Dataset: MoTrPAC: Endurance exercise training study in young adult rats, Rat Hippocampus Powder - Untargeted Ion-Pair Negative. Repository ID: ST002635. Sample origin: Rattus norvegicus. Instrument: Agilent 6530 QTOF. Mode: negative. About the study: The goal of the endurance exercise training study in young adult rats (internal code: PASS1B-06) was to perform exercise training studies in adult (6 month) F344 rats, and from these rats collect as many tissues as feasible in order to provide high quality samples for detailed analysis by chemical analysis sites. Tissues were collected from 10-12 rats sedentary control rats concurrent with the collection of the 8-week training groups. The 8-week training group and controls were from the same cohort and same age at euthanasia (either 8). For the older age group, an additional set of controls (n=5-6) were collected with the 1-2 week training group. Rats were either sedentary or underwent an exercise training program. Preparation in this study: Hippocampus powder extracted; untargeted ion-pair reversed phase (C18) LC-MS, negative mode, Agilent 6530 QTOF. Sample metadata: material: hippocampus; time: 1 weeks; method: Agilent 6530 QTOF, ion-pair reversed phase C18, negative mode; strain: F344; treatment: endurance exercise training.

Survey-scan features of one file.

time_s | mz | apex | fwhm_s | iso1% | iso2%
595 | 542.070 | 1.0e3 | 7 | - | -
596 | 708.996 | 2.9e3 | 7 | - | -
596 | 807.045 | 2.8e3 | 7 | 23 | -
596 | 1136.025 | 1.9e3 | 5 | - | -
596 | 905.963 | 1.9e3 | 7 | 46 | -
596 | 773.083 | 1.7e3 | 8 | - | -
596 | 594.062 | 1.5e3 | 7 | - | -
596 | 537.225 | 1.3e3 | 4 | - | -
596 | 1021.087 | 1.1e3 | 10 | 77 | -
596 | 999.229 | 1.0e3 | 7 | - | -
596 | 537.997 | 1.0e3 | 6 | - | -
596 | 830.028 | 1.0e3 | 12 | - | -
597 | 868.070 | 3.5e3 | 7 | - | -
597 | 869.048 | 2.8e3 | 9 | 30 | -
597 | 441.040 | 2.6e3 | 8 | - | -
597 | 1158.007 | 2.5e3 | 6 | - | -
597 | 1070.973 | 1.4e3 | 5 | - | -
597 | 831.964 | 1.1e3 | 11 | - | -
597 | 730.976 | 1.0e3 | 7 | - | -
597 | 934.055 | 1.0e3 | 13 | - | -
597 | 1172.009 | 1.0e3 | 8 | - | -
598 | 1088.005 | 3.9e3 | 5 | 28 | -
598 | 1109.987 | 3.6e3 | 6 | - | -
598 | 1120.027 | 3.2e3 | 6 | 33 | -
598 | 369.000 | 2.2e3 | 7 | - | -
598 | 530.007 | 2.1e3 | 13 | - | -
598 | 1022.954 | 1.3e3 | 5 | - | -
598 | 723.008 | 1.1e3 | 4 | - | -
598 | 893.897 | 1.0e3 | 6 | - | -
599 | 897.014 | 4.7e3 | 11 | 34 | 13
599 | 1175.037 | 4.1e3 | 6 | 27 | 15
599 | 1197.018 | 2.8e3 | 6 | 36 | -
599 | 1142.012 | 2.1e3 | 7 | 45 | -
599 | 818.011 | 1.8e3 | 7 | - | -
599 | 714.981 | 1.6e3 | 5 | - | -
599 | 682.957 | 1.6e3 | 6 | - | -
599 | 1131.970 | 1.5e3 | 5 | - | -
599 | 690.985 | 1.4e3 | 4 | - | -
599 | 1163.994 | 1.2e3 | 5 | - | -
599 | 552.997 | 1.1e3 | 5 | - | -
